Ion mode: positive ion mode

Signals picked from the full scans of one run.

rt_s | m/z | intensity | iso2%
932 | 620.621 | 3.6e1 | -
932 | 284.915 | 3.6e1 | -
932 | 115.964 | 3.4e1 | -
932 | 453.786 | 3.0e1 | -
932 | 146.983 | 3.0e1 | -
932 | 649.653 | 1.5e1 | -
932 | 549.526 | 1.4e1 | -
932 | 504.442 | 7.8e0 | -
932 | 137.976 | 7.7e0 | -
932 | 590.564 | 2.9e1 | -
932 | 650.652 | 2.2e1 | -
932 | 113.517 | 1.1e1 | -
933 | 494.812 | 2.6e1 | -
933 | 662.659 | 2.5e1 | -
933 | 632.615 | 2.4e1 | -
933 | 570.463 | 1.9e1 | -
933 | 494.459 | 1.6e1 | -
933 | 560.514 | 3.2e1 | -
933 | 577.553 | 2.5e1 | -
933 | 648.635 | 2.5e1 | -
933 | 112.371 | 7.5e0 | -
934 | 136.018 | 1.2e1 | -
934 | 653.677 | 8.1e0 | -
934 | 539.543 | 2.2e1 | -
934 | 508.488 | 2.2e1 | -
934 | 140.961 | 2.2e1 | -
934 | 301.146 | 1.1e1 | -
934 | 629.575 | 1.1e1 | -
934 | 654.696 | 1.0e1 | -
934 | 669.614 | 6.1e0 | -
935 | 638.651 | 3.0e1 | -
935 | 607.595 | 2.1e1 | -
935 | 603.563 | 2.1e1 | -
935 | 637.627 | 1.9e1 | -
935 | 537.522 | 1.9e1 | -
935 | 113.967 | 1.8e1 | -
935 | 555.563 | 1.7e1 | -
935 | 530.475 | 1.5e1 | -
935 | 167.983 | 1.1e1 | -
935 | 300.887 | 8.1e0 | -
935 | 636.636 | 2.3e1 | -
936 | 574.531 | 3.0e1 | -
936 | 604.589 | 2.7e1 | -
936 | 715.215 | 2.3e1 | -
936 | 244.886 | 1.9e1 | -
936 | 600.532 | 1.6e1 | -
936 | 506.462 | 1.6e1 | -
936 | 622.634 | 3.6e1 | -
936 | 183.971 | 1.5e1 | -
936 | 109.519 | 1.2e1 | -
936 | 171.149 | 1.1e1 | -
936 | 599.609 | 9.1e0 | -
936 | 105.959 | 7.1e0 | -
936 | 111.697 | 5.1e0 | -
937 | 553.552 | 2.5e1 | -
937 | 676.681 | 2.0e1 | -
937 | 506.479 | 1.6e1 | -
937 | 578.564 | 3.6e1 | -
937 | 245.879 | 3.4e1 | -
937 | 138.976 | 3.0e1 | -
937 | 588.538 | 2.5e1 | -
937 | 165.997 | 2.5e1 | -
937 | 636.647 | 2.4e1 | -
937 | 182.193 | 1.6e1 | -
938 | 534.507 | 2.9e1 | -
938 | 522.512 | 2.9e1 | -
938 | 927.237 | 2.4e1 | -
938 | 595.585 | 1.8e1 | -
938 | 556.566 | 1.3e1 | -
938 | 694.682 | 1.1e1 | -
938 | 156.989 | 8.2e0 | -
938 | 576.552 | 3.8e1 | -
938 | 618.597 | 3.1e1 | -
938 | 142.991 | 2.8e1 | -
938 | 644.624 | 1.7e1 | -
938 | 495.838 | 7.2e0 | -
939 | 560.509 | 2.8e1 | -
939 | 407.335 | 2.7e1 | -
939 | 646.626 | 2.7e1 | -
939 | 546.498 | 1.7e1 | -
939 | 100.959 | 1.5e1 | -
939 | 183.962 | 1.3e1 | -
939 | 654.591 | 9.2e0 | -
939 | 712.633 | 6.1e0 | -
939 | 614.537 | 2.7e1 | -
939 | 496.487 | 1.9e1 | -
939 | 137.964 | 1.1e1 | -
940 | 550.530 | 4.1e1 | -
940 | 536.524 | 2.8e1 | -
940 | 664.670 | 2.2e1 | -
940 | 145.956 | 3.7e1 | -
940 | 586.523 | 1.5e1 | -
940 | 928.241 | 1.4e1 | -
940 | 486.495 | 1.1e1 | -
940 | 518.485 | 9.1e0 | -
941 | 554.568 | 4.3e1 | -
941 | 608.620 | 4.1e1 | -
941 | 510.502 | 3.0e1 | -
941 | 660.631 | 2.1e1 | -
941 | 241.886 | 1.8e1 | -
941 | 524.516 | 3.7e1 | -
941 | 624.654 | 2.8e1 | -
941 | 690.681 | 1.5e1 | -
941 | 544.485 | 1.3e1 | -
941 | 527.523 | 1.2e1 | -
942 | 590.565 | 3.4e1 | -
942 | 596.611 | 2.5e1 | -
942 | 644.592 | 1.6e1 | -
942 | 617.577 | 1.6e1 | -
942 | 443.335 | 1.0e1 | -
942 | 593.580 | 2.5e1 | -
942 | 102.129 | 2.2e1 | -
942 | 113.965 | 1.5e1 | -
942 | 601.526 | 1.3e1 | -
942 | 675.646 | 1.2e1 | -
942 | 631.596 | 1.2e1 | -
942 | 493.449 | 1.0e1 | -
942 | 149.019 | 7.1e0 | -
942 | 637.284 | 7.1e0 | -
943 | 536.518 | 3.2e1 | -
943 | 684.650 | 1.8e1 | -
943 | 302.895 | 1.0e1 | -
943 | 658.639 | 2.1e1 | -
943 | 842.517 | 1.6e1 | -
943 | 100.964 | 1.4e1 | -
943 | 244.887 | 1.2e1 | -
943 | 547.516 | 1.2e1 | -
944 | 841.502 | 3.3e1 | -
944 | 114.017 | 1.7e1 | -
944 | 663.673 | 1.3e1 | -
944 | 730.691 | 9.4e0 | -
944 | 186.981 | 3.5e1 | -
944 | 551.536 | 2.9e1 | -
944 | 764.428 | 2.7e1 | -
944 | 453.786 | 2.0e1 | -
944 | 525.517 | 2.0e1 | -
944 | 147.948 | 1.2e1 | -
944 | 698.644 | 1.1e1 | -
945 | 841.517 | 3.4e1 | -
945 | 671.621 | 1.2e1 | -
945 | 149.029 | 9.1e0 | -
945 | 273.261 | 9.1e0 | -
945 | 113.519 | 1.1e1 | -
946 | 668.597 | 1.2e1 | -
946 | 100.080 | 9.0e0 | -
946 | 646.627 | 3.1e1 | -
946 | 616.572 | 2.0e1 | -
946 | 651.660 | 1.6e1 | -
946 | 154.975 | 7.1e0 | -
947 | 562.531 | 4.3e1 | -
947 | 536.523 | 3.7e1 | -
947 | 101.508 | 2.6e1 | -
947 | 526.533 | 2.3e1 | -
947 | 609.610 | 2.2e1 | -
947 | 413.273 | 1.9e1 | -
947 | 621.622 | 1.9e1 | -
947 | 549.519 | 1.8e1 | -
947 | 630.608 | 2.7e1 | -
947 | 165.993 | 2.0e1 | -
947 | 109.522 | 8.1e0 | -
948 | 673.636 | 1.2e1 | -
948 | 188.981 | 6.5e0 | -
948 | 579.572 | 2.8e1 | -
948 | 560.525 | 2.1e1 | -
948 | 541.559 | 1.3e1 | -
949 | 604.584 | 3.9e1 | -
949 | 616.582 | 3.3e1 | -
949 | 633.624 | 2.5e1 | -
949 | 688.683 | 2.2e1 | -
949 | 509.485 | 1.3e1 | -
949 | 396.220 | 1.0e1 | -
949 | 650.647 | 3.2e1 | -
949 | 551.541 | 2.4e1 | -
949 | 494.462 | 2.0e1 | -
949 | 715.677 | 1.1e1 | -
950 | 568.582 | 4.1e1 | -
950 | 593.580 | 3.0e1 | -
950 | 656.587 | 1.9e1 | -
950 | 484.488 | 1.5e1 | -
950 | 531.382 | 1.3e1 | -
950 | 105.960 | 1.2e1 | -
950 | 554.566 | 4.1e1 | -
950 | 590.573 | 3.6e1 | -
950 | 110.020 | 2.1e1 | -
950 | 612.564 | 1.7e1 | -
950 | 928.244 | 1.7e1 | -
950 | 706.709 | 1.2e1 | -
951 | 662.648 | 3.2e1 | -
951 | 508.487 | 2.3e1 | -
951 | 528.545 | 1.7e1 | -
951 | 584.622 | 1.4e1 | -
951 | 514.521 | 1.4e1 | -
951 | 570.470 | 1.2e1 | -
951 | 140.950 | 1.0e1 | -
951 | 113.518 | 6.1e0 | -
951 | 623.638 | 2.1e1 | -
951 | 689.668 | 1.1e1 | -
951 | 302.896 | 6.8e0 | -
952 | 566.555 | 4.1e1 | -
952 | 534.504 | 2.6e1 | -
